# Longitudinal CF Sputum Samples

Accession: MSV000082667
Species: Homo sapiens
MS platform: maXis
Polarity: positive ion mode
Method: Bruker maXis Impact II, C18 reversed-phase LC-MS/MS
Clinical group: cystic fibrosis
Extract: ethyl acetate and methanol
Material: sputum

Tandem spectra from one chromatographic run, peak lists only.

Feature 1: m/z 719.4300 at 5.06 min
#m/z (Th)	I(rel)
246.0907	999
359.1744	765
570.3618	369
325.1872	336
212.1029	265
86.0916	253
104.0496	192
472.2629	171
571.3575	169
360.1812	166
229.1558	149
228.1315	140
70.0595	136
247.0940	136
201.0670	129
280.1632	122
424.2580	117
341.2211	113
120.0772	101
396.2641	99
314.1520	98
298.1797	96
444.2648	94
229.0605	92
297.1917	85
341.1676	85
326.1952	84
243.1360	83
622.3546	79
440.2805	78
129.0975	77
427.2339	77
218.0949	76
200.1390	75
248.0890	74
213.1599	69

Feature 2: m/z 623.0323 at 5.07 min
#m/z (Th)	I(rel)
540.0054	999
623.0318	966
477.9918	410
558.0179	325
393.9733	237
455.9861	191
413.9773	184
475.9985	173
415.9722	167
331.9508	148
541.0069	125
110.0666	115
129.0992	113
289.9418	110
351.9645	91
86.0927	88
457.9859	83
159.0918	78
120.0787	73
602.0200	68
373.9688	64
269.9380	62
559.0214	61
391.9743	58
132.0784	57
248.9766	57
302.1509	53
495.9941	49
136.0735	49
290.9280	48
267.9381	47
311.9494	46
287.9478	43

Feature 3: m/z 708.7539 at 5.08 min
#m/z (Th)	I(rel)
86.0921	999
129.0994	942
249.1584	405
277.1553	298
186.1208	287
136.0720	275
228.1323	274
342.2024	243
229.1152	195
120.0778	184
201.1219	157
110.0674	152
159.0891	142
84.0761	140
70.0604	139
404.2600	133
398.2743	124
433.2473	121
299.2075	117
171.1121	116
341.2182	115
242.1861	107
343.2135	105
72.0755	104
199.1793	95
270.1808	90
213.1592	89
687.4419	89
625.4156	88
553.2411	87
200.1390	85
352.1562	85
278.1548	84
455.2915	82
347.2349	80
215.1391	79

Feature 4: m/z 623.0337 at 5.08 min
#m/z (Th)	I(rel)
540.0051	999
623.0325	809
558.0170	472
455.9918	268
477.9887	265
393.9731	262
475.9925	183
413.9756	183
541.0123	153
415.9694	140
86.0930	136
353.9556	122
110.0651	107
120.0770	103
159.0904	101
331.9566	101
129.0996	98
289.9419	83
269.9341	62
351.9620	57
130.0600	55
136.0718	55
602.0223	53
290.9261	51
457.9906	47
352.9468	46
307.1497	44
84.0785	43
323.1472	43
329.9558	43
349.9669	41
414.9770	41

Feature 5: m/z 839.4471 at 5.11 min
#m/z (Th)	I(rel)
276.1342	999
120.0779	688
165.1010	279
389.2179	236
86.0918	190
364.1525	166
277.1350	134
259.1091	123
248.1396	94
370.1749	82
216.0966	76
121.0787	72
498.2628	72
267.1339	70
166.0839	70
242.0787	68
279.1705	65
70.0601	64
84.0761	58
233.1611	57
613.2941	57
635.3685	56
726.3825	55
166.1060	55
217.0814	54
363.1685	53
261.1581	53
344.1983	53
214.1585	51
372.1928	45
129.1016	45
390.2215	43
197.1289	43
227.1756	42
249.1211	42
536.2757	42

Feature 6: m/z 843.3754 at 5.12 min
#m/z (Th)	I(rel)
276.1342	999
120.0774	611
165.1000	357
389.2180	283
86.0922	169
277.1373	167
259.1076	145
248.1395	102
370.1756	83
390.2228	82
279.1717	67
129.0983	65
498.2646	64
613.2921	63
839.4592	55
364.1553	53
635.3764	53
259.1391	51
166.0869	49
121.0809	49
261.1584	48
372.1893	48
726.3782	47
233.1658	46
647.3199	44
536.2870	42
242.1502	40

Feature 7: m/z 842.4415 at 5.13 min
#m/z (Th)	I(rel)
276.1348	999
120.0776	669
165.1007	383
389.2203	275
259.1078	188
277.1381	180
86.0919	131
279.1711	102
370.1727	90
613.2961	88
248.1386	87
498.2667	80
839.4607	76
390.2234	64
726.3793	62
121.0810	60
129.0987	60
259.1388	59
233.1651	56
261.1616	53
214.1547	52
166.0849	50
635.3776	50
242.1482	49
372.1917	48
429.2116	46
242.0807	40

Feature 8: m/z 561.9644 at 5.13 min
#m/z (Th)	I(rel)
120.0784	999
165.1013	290
276.1333	256
86.0915	240
166.0844	128
129.0979	100
121.0821	91
233.1615	88
248.1418	59
259.1396	59
370.1597	54
214.1565	53
84.0776	52
516.2523	49
390.2206	48
240.1294	47
372.1920	44
261.1602	41
167.0868	40
103.0503	40

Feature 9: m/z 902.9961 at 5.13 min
#m/z (Th)	I(rel)
342.2032	999
213.1594	502
441.2726	381
185.1631	305
243.1322	260
588.3444	205
343.2072	183
682.8620	158
86.0928	150
489.2732	131
413.2799	125
442.2746	106
477.2719	104
201.1206	97
543.3203	96
609.3281	94
70.0592	84
120.0765	84
560.3449	84
376.1824	83
219.1525	82
609.8406	80
475.2579	76
186.1234	67
187.1048	65
229.1127	64
214.1735	62
215.1390	57
254.1135	57
344.2066	56
276.1347	56
401.1690	54
136.0701	53
247.1451	52
229.1502	51
314.2047	51

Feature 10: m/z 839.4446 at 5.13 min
#m/z (Th)	I(rel)
276.1350	999
120.0778	547
165.1006	391
389.2194	290
259.1081	143
277.1376	119
86.0919	85
498.2668	83
248.1402	83
613.2942	81
726.3794	72
390.2214	68
129.1002	67
279.1710	64
370.1729	61
233.1633	60
429.2097	56
166.0849	52
635.3758	51
595.2833	48
121.0810	48
242.0805	46
242.1508	46
757.3471	45
186.0884	43

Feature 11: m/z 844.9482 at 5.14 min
#m/z (Th)	I(rel)
276.1346	999
120.0776	586
165.1003	387
389.2202	291
259.1078	182
277.1376	179
86.0919	118
248.1389	106
370.1738	94
498.2683	86
390.2245	86
279.1696	79
613.2936	75
121.0814	74
233.1650	64
839.4627	62
129.0983	62
726.3795	60
261.1597	57
372.1883	56
214.1544	55
842.4413	54
635.3751	51
242.0815	50
429.2075	46
186.0879	44
292.1322	41
757.3487	40

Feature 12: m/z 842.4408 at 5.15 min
#m/z (Th)	I(rel)
276.1350	999
120.0776	727
165.1003	379
389.2208	204
259.1080	162
86.0913	126
277.1377	117
370.1719	95
248.1391	92
613.2932	81
839.4549	74
279.1713	72
233.1637	71
372.1898	71
259.1389	70
121.0818	69
498.2662	67
214.1547	64
242.0817	63
726.3748	53
166.1013	53
129.0987	50
261.1602	48
342.1845	44
429.2124	43
390.2229	42
318.1812	42
387.2026	42
635.3768	41
186.0909	41
84.0764	41
516.2438	40

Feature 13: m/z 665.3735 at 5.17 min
#m/z (Th)	I(rel)
173.1270	999
86.0919	446
136.0726	271
169.0950	239
428.2882	232
201.1220	167
260.1978	144
120.0764	103
174.1293	96
147.1095	93
282.1801	82
141.0991	71
429.2900	71
591.3491	67
129.1001	66
130.0831	59
332.1613	56
70.0609	52
261.1217	50
84.0754	49
255.1107	41

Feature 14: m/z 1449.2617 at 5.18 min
#m/z (Th)	I(rel)
729.3937	999
730.4003	432
535.2900	250
438.2314	204
614.3337	184
632.3375	140
366.1456	103
420.2242	85
615.3291	85
731.4004	74
657.2332	65
877.4606	64
729.3228	59
517.2776	57
536.2896	55

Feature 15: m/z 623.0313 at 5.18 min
#m/z (Th)	I(rel)
540.0064	999
623.0334	759
558.0192	410
475.9949	333
477.9917	315
455.9864	231
393.9716	210
86.0911	189
120.0783	138
413.9749	137
541.0036	128
351.9615	113
415.9672	111
129.0987	109
457.9905	106
289.9423	106
331.9544	90
187.1428	70
268.1649	70
352.9409	67
291.9425	66
478.9848	66
519.9969	66
311.9480	60
542.0114	55
84.0761	53
290.9274	52
353.9534	52
110.0689	50
559.0201	50
201.1305	49
391.9728	49
243.9402	49
329.9562	49
333.9591	49
269.9308	46

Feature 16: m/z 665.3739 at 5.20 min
#m/z (Th)	I(rel)
173.1272	999
86.0920	469
136.0733	300
428.2862	240
169.0959	230
201.1219	203
141.0999	114
260.1964	110
70.0596	106
147.1103	102
120.0769	95
129.0999	87
261.1238	82
282.1805	81
233.1279	71
332.1602	71
174.1286	59
288.1561	58
331.2352	58
591.3554	52
130.0834	52
429.2986	44
368.1959	43
84.0762	40

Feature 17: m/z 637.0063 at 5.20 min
#m/z (Th)	I(rel)
120.0783	999
219.1474	419
86.0923	200
230.0780	181
121.0806	114
343.1616	87
129.0989	87
329.1462	83
269.1297	71
247.1416	69
72.0750	67
586.8177	67
220.1556	67
110.0681	65
70.0599	61
136.0732	57
416.1895	57
203.1393	52
112.0840	47
298.1505	47
202.0808	47
227.1093	47
258.1241	47
277.1196	44
513.7865	44
518.3164	43
476.2188	43
201.1247	42
102.0507	40
249.1573	40

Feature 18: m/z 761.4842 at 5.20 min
#m/z (Th)	I(rel)
187.1439	999
215.1379	728
226.1514	462
283.1737	268
369.2132	246
302.1698	229
120.0781	220
270.1463	218
86.0928	206
626.4180	199
382.2422	192
513.3383	187
129.0991	175
482.3037	159
159.0922	157
456.2446	151
456.3177	139
84.0780	131
610.9026	131
216.1440	127
173.1250	126
357.1751	120
396.2635	119
185.0952	117
739.5023	117
188.1449	116
383.2441	113
252.1321	109
70.0605	105
101.0667	105
199.1815	100
132.0996	99
545.3626	97
268.1315	94
286.1380	90
339.1703	90

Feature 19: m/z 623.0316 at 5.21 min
#m/z (Th)	I(rel)
540.0056	999
623.0345	777
477.9911	412
558.0233	364
187.1432	238
475.9917	212
247.1104	208
110.0687	206
86.0938	202
393.9712	198
185.1642	190
413.9770	127
120.0765	125
331.9544	114
529.2037	112
415.9727	99
455.9886	93
351.9614	85
541.0117	83
215.1381	78
157.0941	76
129.1003	71
414.1825	70
171.1113	67
478.9948	64
270.1391	63
70.0607	60
477.0034	60
213.1566	56
395.9637	56
369.2195	54
284.1990	54
267.1119	53
74.0554	52
268.1365	52
457.9805	52

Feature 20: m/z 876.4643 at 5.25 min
#m/z (Th)	I(rel)
187.1068	999
86.0923	356
136.0727	318
350.1718	256
173.1263	175
188.1096	146
120.0810	127
129.0998	89
229.1548	85
84.0769	79
201.1200	77
588.7960	73
110.0668	70
233.1302	67
701.8779	59
622.8238	58
589.3043	57
159.0885	56
226.1199	54
351.1798	47
137.0769	46
383.2315	45
242.1516	45
645.3506	45
316.1486	43
249.1686	43
342.2026	43

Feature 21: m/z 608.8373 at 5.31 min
#m/z (Th)	I(rel)
86.0915	999
215.1394	505
243.1328	335
136.0742	328
213.1603	288
120.0792	227
102.0502	207
129.1003	190
84.0761	189
265.1209	170
72.0770	159
185.1617	143
342.2048	120
293.1158	114
197.1272	101
302.1344	91
406.2065	91
173.0907	91
341.1526	91
157.1293	87
155.0801	84
216.1441	82
244.1390	78
85.0225	76
314.2106	76
107.0426	73
277.1550	73
343.1973	72
579.3260	72
127.0852	71
222.1549	70
70.0607	68
197.0751	68
261.1608	67
268.1635	67
579.8371	67

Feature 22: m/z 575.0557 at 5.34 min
#m/z (Th)	I(rel)
110.0682	999
86.0923	878
129.0995	414
233.1312	396
169.1329	365
84.0763	296
301.1295	234
266.1617	228
273.1326	213
136.0729	189
120.0772	183
261.1249	164
215.1361	162
197.1282	151
310.1738	135
159.0873	130
229.1190	129
87.0933	129
102.0513	129
203.1020	129
354.1701	127
124.1092	109
173.1218	108
240.1324	106
447.2387	102
170.1423	97
201.1232	96
74.0540	94
328.1884	89
141.1033	85
187.1040	85
311.1776	84
231.1033	83
295.2126	83
166.0573	80
228.1372	79

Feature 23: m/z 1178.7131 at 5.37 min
#m/z (Th)	I(rel)
739.4349	999
440.2873	398
442.2674	382
740.4352	362
341.2201	295
1178.7228	153
737.4572	147
719.4512	130
741.4436	112
720.4507	105
325.1891	105
738.4536	100
721.4260	94
443.2706	94
342.2101	90
838.5049	87
555.3494	82
228.1335	80
138.0534	67
441.2943	67
204.0869	60
622.3552	60
441.2694	59
722.4409	57
86.0935	55
136.0735	45
508.3634	40

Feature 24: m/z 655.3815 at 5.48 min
#m/z (Th)	I(rel)
246.0915	999
359.1745	690
212.1009	596
86.0913	297
442.2671	292
325.1861	254
280.1652	237
298.1764	213
472.2595	198
227.1751	195
104.0478	194
425.2419	154
360.1796	153
200.1383	142
184.1068	141
167.0810	138
228.1335	137
70.0600	136
129.1013	105
229.0634	105
120.0794	101
185.0922	100
341.2173	97
379.2350	96
247.0945	96
443.2732	88
345.1604	88
218.0931	87
248.0861	83
458.2415	79
185.1647	73
427.2408	71
440.2882	68
326.1831	64
444.2713	63
195.0714	63

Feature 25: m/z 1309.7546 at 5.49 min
#m/z (Th)	I(rel)
739.4344	999
740.4351	496
571.3279	261
868.4979	260
442.2630	205
1309.7446	184
472.2609	179
443.2686	105
741.4469	100
850.4852	99
869.4955	95
359.1752	88
572.3335	85
870.5008	74
458.2445	73
440.2909	72
622.3589	71
246.0903	58
473.2492	58
838.5130	47
1194.6810	43
360.1798	42

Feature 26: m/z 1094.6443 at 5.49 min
#m/z (Th)	I(rel)
229.1556	999
496.3143	451
866.4910	270
439.2906	221
656.3623	207
1094.6313	161
571.3464	158
497.3149	145
867.5018	141
666.4328	130
753.4160	119
268.1660	108
599.3365	104
355.1605	101
638.3701	98
667.4186	96
525.2700	93
543.2791	93
230.1537	92
468.2488	88
838.5037	86
486.2548	82
581.3273	80
848.4846	80
286.1437	78
611.3634	77
554.3174	72
469.2628	71
429.2397	70
666.3879	70
553.3026	69
657.3714	69
371.2270	68
410.2367	68
612.3369	68
353.2545	64

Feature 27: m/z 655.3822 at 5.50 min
#m/z (Th)	I(rel)
246.0904	999
359.1752	693
212.1012	447
86.0924	345
442.2698	255
325.1883	233
200.1380	224
472.2617	201
167.0820	163
104.0490	146
280.1680	146
228.1336	138
218.0943	134
70.0602	133
341.2209	119
185.0898	112
425.2408	105
184.1087	102
360.1837	100
509.2734	100
571.3260	100
201.0689	100
379.2356	96
213.1020	84
298.1779	79
247.0932	70
443.2724	67
129.0989	66
248.0927	66
229.0623	65
345.1629	64
213.1615	64
297.1935	63
300.1380	61
458.2444	58
326.1931	58

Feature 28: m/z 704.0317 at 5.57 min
#m/z (Th)	I(rel)
120.0782	999
174.0860	494
86.0918	413
202.0813	410
349.1523	307
207.1115	278
230.0761	210
219.1493	200
331.1400	193
243.1334	193
157.0591	189
184.0701	175
87.0509	157
343.1617	144
329.1472	140
660.3492	119
342.2076	117
129.0983	111
70.0595	103
227.1117	96
72.0744	96
260.0995	93
247.1434	92
112.0826	91
287.1046	90
416.1924	89
258.1054	87
446.2742	87
121.0803	87
304.1320	87
517.3125	87
332.1401	86
115.0843	85
660.8610	84
350.1528	82
185.1647	81

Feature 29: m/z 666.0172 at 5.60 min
#m/z (Th)	I(rel)
207.1111	999
120.0783	329
235.1087	290
110.0680	140
329.1515	140
72.0757	126
660.3624	123
230.0754	113
517.3129	93
86.0905	92
208.1149	88
522.3060	82
70.0600	80
236.1088	80
129.1009	80
214.1230	72
586.8370	59
263.1323	53
162.0896	50
525.2407	50
163.0914	49
379.1845	49
219.1499	49
84.0359	48
522.8079	48
330.1525	47
159.0882	46
112.0796	45
158.0898	45
197.0758	45

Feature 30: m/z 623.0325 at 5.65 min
#m/z (Th)	I(rel)
540.0062	999
623.0317	858
558.0180	328
477.9875	305
475.9958	187
455.9868	166
415.9738	149
541.0135	119
413.9777	108
393.9770	95
331.9538	83
351.9566	81
129.0998	79
478.9926	79
289.9445	75
391.9789	60
247.9322	54
559.0248	54
291.9396	52
110.0667	51
496.0052	49
411.9825	48
602.0242	48
287.9428	47
373.9602	47
244.0948	43
125.9873	40

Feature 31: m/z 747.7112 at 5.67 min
#m/z (Th)	I(rel)
104.0493	999
120.0780	731
246.0896	711
201.0694	533
333.1243	405
435.1718	380
86.0920	373
207.1120	355
315.1154	289
202.0796	281
230.0752	272
329.1453	251
218.0952	241
229.0648	239
716.8984	228
717.4000	209
235.1095	170
522.3032	166
219.1484	163
517.3115	159
703.3785	149
343.1596	136
110.0679	135
227.1147	123
660.8655	121
157.0592	118
70.0609	117
159.0594	117
316.1019	115
174.0846	114
288.1036	112
660.3550	111
201.1237	108
184.0708	105
247.1473	104
72.0757	102

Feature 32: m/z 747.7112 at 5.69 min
#m/z (Th)	I(rel)
246.0912	999
104.0483	831
120.0776	820
333.1248	587
201.0671	557
235.1090	388
207.1126	350
716.8984	325
717.3980	317
315.1145	309
202.0810	280
86.0903	275
229.0653	272
435.1703	272
230.0784	265
329.1472	262
343.1600	225
703.3742	211
416.1927	211
218.0958	192
184.0736	184
174.0843	174
277.1212	174
112.0831	169
522.3105	169
517.3067	165
298.0884	155
316.0950	154
115.0830	152
72.0750	151
304.1273	150
110.0697	137
247.1422	135
660.3619	135
87.0517	130
102.0504	126

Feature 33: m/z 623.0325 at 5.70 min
#m/z (Th)	I(rel)
540.0056	999
623.0308	890
558.0197	436
477.9899	403
393.9726	243
475.9966	205
455.9930	199
541.0084	161
120.0799	142
331.9535	129
413.9789	129
351.9614	115
415.9771	110
457.9793	66
72.0746	57
373.9697	57
391.9796	53
86.0925	52
110.0688	46
289.9426	45
478.9890	45
123.0364	44
204.9684	41
414.9666	40

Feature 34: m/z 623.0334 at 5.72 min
#m/z (Th)	I(rel)
623.0330	999
540.0079	832
477.9963	328
558.0151	291
475.9951	247
455.9897	206
86.0919	156
541.0089	153
413.9741	145
415.9724	138
393.9702	133
331.9584	116
136.0716	105
215.1390	92
129.0982	84
110.0676	84
120.0769	70
197.1278	70
457.9880	69
143.1148	68
333.9490	67
267.9379	66
476.9971	64
115.0826	63
559.0148	62
209.0782	61
323.1484	57
84.0742	54
249.1615	52
274.9337	50
351.9565	50
127.0841	49
243.1330	47
289.9452	47
311.9540	47
416.9460	46

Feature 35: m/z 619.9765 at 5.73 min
#m/z (Th)	I(rel)
540.0076	999
477.9923	427
558.0178	384
393.9744	296
475.9934	264
455.9871	220
415.9727	202
413.9794	158
541.0112	129
331.9527	118
351.9634	95
86.0903	94
457.9880	83
559.0181	74
291.9396	73
120.0775	72
165.0531	63
542.0080	62
479.0013	62
289.9406	57
292.9188	54
416.9540	51
129.0990	50
245.9342	50
290.9322	50
336.9562	50
267.1231	45
110.0703	41
564.3191	41
175.0865	40
602.0251	40

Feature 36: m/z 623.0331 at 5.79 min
#m/z (Th)	I(rel)
540.0081	999
623.0349	767
477.9915	508
120.0780	408
455.9856	323
475.9987	301
558.0182	279
393.9731	266
86.0918	263
413.9792	134
129.0993	125
541.0118	124
249.1215	115
201.1243	109
84.0399	106
258.1103	98
457.9808	93
257.1222	90
132.0758	86
173.1257	84
504.2142	83
110.0683	80
102.0531	77
415.9736	77
101.0652	76
156.0731	75
284.2012	74
371.2298	69
394.1888	69
121.0811	67
351.9641	65
243.1066	64
300.1898	59
185.1613	55
324.0723	55
72.0741	52

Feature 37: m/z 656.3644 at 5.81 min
#m/z (Th)	I(rel)
86.0918	999
129.0987	559
120.0777	433
110.0664	248
84.0767	234
136.0726	188
143.1167	141
123.0419	139
227.1113	127
213.1570	113
265.1190	111
361.1873	105
159.0887	103
411.1985	101
258.1436	100
199.1059	97
72.0778	96
249.1208	96
84.0391	95
227.1737	93
233.1292	93
216.0944	89
200.1815	88
199.1811	82
173.1276	80
343.1596	79
293.1074	79
137.0782	78
327.1200	70
169.1314	67
101.0675	66
233.1657	66
316.1642	66
258.1124	63
298.1415	63
388.1458	63

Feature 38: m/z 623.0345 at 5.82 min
#m/z (Th)	I(rel)
540.0054	999
623.0333	911
558.0192	469
477.9908	335
120.0782	275
393.9698	230
475.9935	211
331.9550	164
86.0915	163
455.9873	156
352.9435	144
129.0992	142
413.9812	130
415.9711	107
541.0142	107
101.0682	92
349.9615	87
300.1963	78
373.9612	78
157.1293	76
173.1279	74
136.0740	67
303.1405	65
280.1471	61
201.1203	61
240.0988	59
235.1080	59
110.0677	58
243.1086	58
249.1265	57
487.1815	57
239.1169	55
323.1457	54
411.9864	54
329.9615	52
571.2957	51

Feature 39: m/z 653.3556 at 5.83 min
#m/z (Th)	I(rel)
86.0922	999
129.0982	558
110.0672	457
233.1314	402
136.0729	334
120.0771	307
169.1317	222
266.1609	194
84.0769	167
429.2288	156
201.1259	153
301.1303	150
258.1456	147
231.0973	145
233.1609	139
199.1795	133
329.1857	125
515.2288	122
261.1295	121
240.1306	119
234.1417	117
132.1004	115
102.0503	114
141.0990	111
297.1606	110
273.1355	108
87.0956	104
173.1274	104
203.1035	104
315.1704	102
243.1306	100
344.1891	93
227.1105	91
623.3708	90
124.1078	82
197.1294	82

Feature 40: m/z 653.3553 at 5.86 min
#m/z (Th)	I(rel)
86.0919	999
233.1302	616
110.0678	574
169.1325	518
129.0991	431
266.1610	264
136.0731	246
231.0974	209
203.0998	206
120.0778	197
215.1386	197
261.1258	164
201.1227	136
84.0771	136
173.1270	132
297.1580	129
132.0997	124
243.1316	124
429.2338	121
240.1368	106
301.1272	105
197.1278	102
354.1672	100
157.1325	98
315.1653	88
328.1865	88
344.1830	87
298.1779	86
234.1333	84
600.3074	77
623.3818	77
102.0509	75
258.1455	72
411.2193	71
141.0982	69
487.2309	69
